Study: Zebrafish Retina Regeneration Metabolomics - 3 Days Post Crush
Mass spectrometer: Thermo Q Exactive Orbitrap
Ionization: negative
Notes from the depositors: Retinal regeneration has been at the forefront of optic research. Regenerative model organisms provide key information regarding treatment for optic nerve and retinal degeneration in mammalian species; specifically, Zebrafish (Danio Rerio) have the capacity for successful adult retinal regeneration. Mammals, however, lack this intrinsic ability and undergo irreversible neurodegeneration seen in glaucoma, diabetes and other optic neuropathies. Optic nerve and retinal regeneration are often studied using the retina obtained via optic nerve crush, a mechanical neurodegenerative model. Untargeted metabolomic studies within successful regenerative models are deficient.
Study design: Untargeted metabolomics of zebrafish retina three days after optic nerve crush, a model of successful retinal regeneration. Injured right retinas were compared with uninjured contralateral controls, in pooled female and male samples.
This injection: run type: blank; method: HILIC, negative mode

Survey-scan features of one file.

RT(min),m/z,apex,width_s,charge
0.06,136.891,4.6e5,5,-
0.08,101.060,2.8e6,6,-
0.12,158.938,6.0e7,14,-
0.15,116.927,6.5e7,4,-
0.18,116.927,6.7e7,13,-
0.18,84.008,1.6e6,10,-
0.24,117.928,7.1e6,4,-
0.24,99.925,1.0e6,13,-
0.29,158.942,3.3e5,20,-
0.31,116.927,5.6e7,5,1
0.34,116.927,6.3e7,13,1
0.34,158.938,5.4e7,5,-
0.34,117.928,6.4e6,4,-
0.39,155.001,3.9e6,10,-
0.45,84.008,1.5e6,8,-
0.46,143.107,2.0e6,26,-
0.46,99.925,9.4e5,12,-
0.50,116.927,5.7e7,7,1
0.50,158.938,5.5e7,10,-
0.57,265.148,3.9e5,6,-
0.60,116.927,5.5e7,4,1
0.62,132.923,8.4e5,28,-
0.64,158.938,5.5e7,10,-
0.64,117.928,6.6e6,17,-
0.64,84.008,1.5e6,19,-
0.64,99.925,9.1e5,10,-
0.67,239.060,1.2e6,6,1
0.69,116.927,5.7e7,10,-
0.69,159.939,6.3e6,8,-
0.69,283.265,1.4e6,189,-
0.71,117.928,6.4e6,15,-
0.71,165.040,9.0e5,5,-
0.71,225.062,3.5e5,5,-
0.73,223.028,5.1e5,8,-
0.74,116.927,5.4e7,13,1
0.74,241.039,3.0e5,5,-
0.76,143.107,2.1e6,60,-
0.76,136.891,6.5e5,4,-
0.80,116.927,5.7e7,8,1
0.83,293.176,3.7e6,5,1
0.83,329.153,6.1e5,4,1
0.83,158.942,3.4e5,14,-
0.85,159.939,6.3e6,9,-
0.85,167.020,8.6e5,5,-
0.85,99.925,8.5e5,8,-
0.85,132.923,8.5e5,8,-
0.90,225.008,4.8e5,5,-
0.92,117.928,6.2e6,4,-
0.95,141.016,4.7e6,34,-
0.95,78.918,6.2e5,6,-
1.00,141.016,5.0e6,15,-
1.00,134.894,3.1e6,38,-
1.00,84.008,1.7e6,19,-
1.00,136.891,9.5e5,17,-
1.02,116.927,6.1e7,12,-
1.04,183.934,1.2e6,19,-
1.06,155.001,4.7e6,41,-
1.11,117.928,6.8e6,4,-
1.14,156.944,3.0e6,15,-
1.16,158.938,6.0e7,19,-
1.18,134.894,1.7e6,4,-
1.18,132.923,9.6e5,17,-
1.20,117.928,7.3e6,4,-
1.20,121.029,5.7e6,16,1
1.21,99.925,1.0e6,20,-
1.23,116.927,7.0e7,14,1
1.23,155.001,4.7e6,15,-
1.23,183.934,1.1e6,5,-
1.25,158.938,6.7e7,7,-
1.25,117.928,7.7e6,7,-
1.25,130.956,4.4e5,7,-
1.25,82.029,3.2e5,72,-
1.35,117.928,7.5e6,9,-
1.37,114.016,1.3e6,16,-
1.39,158.938,6.8e7,6,-
1.41,116.927,6.7e7,8,-
1.41,232.925,1.0e6,57,-
1.41,130.956,4.8e5,8,-
1.46,101.023,2.8e5,6,-
1.48,158.938,7.1e7,4,-
1.48,155.001,5.1e6,4,-
1.49,141.016,4.6e6,24,-
1.51,116.927,6.5e7,6,1
1.51,159.939,7.9e6,16,-
1.51,132.923,1.2e6,23,-
1.53,158.938,7.0e7,6,-
1.60,99.925,1.1e6,27,-
1.62,116.927,7.3e7,5,1
1.62,117.928,8.3e6,18,-
1.62,84.008,1.6e6,39,-
1.67,138.019,3.4e5,15,-
1.69,101.023,2.9e5,16,-
1.70,78.918,3.0e5,10,-
1.72,155.001,5.6e6,16,-
1.72,141.016,4.5e6,18,-
1.72,156.944,3.9e6,35,-
1.76,134.894,1.8e6,4,-
1.76,99.925,1.1e6,6,-
1.76,130.956,4.9e5,21,-
1.77,158.938,7.7e7,12,-
1.77,117.928,8.1e6,4,-
1.77,143.107,1.8e6,12,-
1.81,117.928,8.0e6,3,-
1.81,114.933,3.7e6,40,-
1.83,129.055,5.1e5,6,1
1.84,132.923,1.3e6,19,-
1.84,138.019,3.5e5,9,-
1.86,158.938,7.8e7,3,-
1.86,117.928,8.5e6,7,-
1.91,288.995,5.6e5,175,-
1.93,132.923,1.4e6,5,-
1.96,158.942,5.2e5,75,-
1.96,101.023,3.6e5,13,-
1.98,116.927,8.0e7,8,1
2.00,117.928,8.8e6,6,-
2.00,99.925,1.2e6,16,-
2.00,136.891,8.8e5,16,-
2.03,116.927,8.0e7,9,-
2.05,158.938,8.5e7,12,-
2.05,130.956,5.3e5,8,-
2.07,129.055,5.5e5,17,-
2.07,101.023,5.0e5,12,-
2.09,143.107,1.7e6,14,-
2.14,117.928,9.2e6,8,-
2.17,116.927,7.7e7,3,-
2.19,159.939,9.5e6,40,-
2.21,129.055,5.1e5,6,-
2.23,84.008,1.7e6,24,-
2.24,158.938,9.1e7,12,-
2.24,101.023,3.9e5,9,-
2.26,132.923,1.6e6,26,-
2.26,130.956,4.9e5,12,-
2.28,116.927,8.7e7,16,-
2.28,159.939,1.1e7,9,-
2.28,117.928,9.8e6,7,-
2.28,155.001,6.7e6,9,-
2.28,156.944,5.0e6,64,-
2.28,114.933,4.3e6,9,-
2.28,118.926,2.6e6,110,-
2.28,143.107,1.8e6,16,-
2.28,99.925,1.3e6,7,-
2.28,286.000,3.0e5,165,-
2.30,141.016,4.8e6,28,-
2.30,121.029,2.3e6,158,-
2.30,182.988,9.0e5,52,-
2.30,186.103,9.0e5,147,-
2.30,82.029,3.4e5,21,-
2.33,117.928,9.0e6,6,-
2.37,78.918,3.2e5,64,-
2.38,158.938,9.0e7,13,-
2.38,155.001,6.8e6,5,-
2.38,258.865,1.9e6,80,-
2.38,99.925,1.3e6,22,-
2.38,201.957,8.2e5,90,-
2.38,259.865,4.9e5,76,-
2.38,298.857,4.4e5,80,1
2.38,138.019,3.5e5,178,-
2.40,130.956,5.0e5,20,-
2.47,340.868,3.1e5,61,-
2.49,285.888,4.3e5,149,-
2.51,216.854,5.0e6,32,-
2.52,116.927,8.4e7,9,1
2.52,117.928,8.8e6,6,-
2.52,82.029,2.8e5,107,-
2.54,141.016,5.3e6,15,-
2.54,132.923,1.4e6,9,-
2.54,417.323,7.0e5,158,-
2.54,135.894,5.1e5,25,-
2.54,129.091,3.8e5,7,-
2.56,117.928,9.5e6,8,-
2.56,155.001,7.0e6,10,-
2.56,84.008,1.8e6,25,-
2.59,116.927,7.7e7,12,1
2.63,183.934,1.9e6,132,-
2.63,338.761,2.8e5,74,-
2.65,214.859,6.1e5,99,-
2.65,200.859,3.9e5,67,-
2.68,117.928,8.4e6,10,-
2.68,155.001,7.4e6,5,-
2.68,159.939,6.8e6,26,-
2.68,216.854,5.5e6,52,-
2.68,114.933,3.9e6,8,-
2.68,217.854,1.2e6,105,-
2.68,135.894,6.0e5,8,-
2.71,218.852,3.1e5,90,-
2.75,116.928,6.5e7,4,1
2.75,134.894,5.8e6,34,-
2.75,101.060,1.6e6,37,-
2.75,316.780,4.9e5,62,-
2.77,119.034,3.9e6,73,-
2.77,178.844,3.3e5,48,-
2.77,180.842,2.8e5,49,-
2.78,116.927,7.7e7,14,-
2.78,155.001,6.6e6,4,-
2.78,143.107,2.1e6,24,-
2.78,135.894,7.0e5,6,-
2.78,257.847,2.8e5,97,-
2.80,84.008,1.5e6,7,-
2.80,132.923,1.1e6,16,-
2.84,155.001,6.2e6,5,-
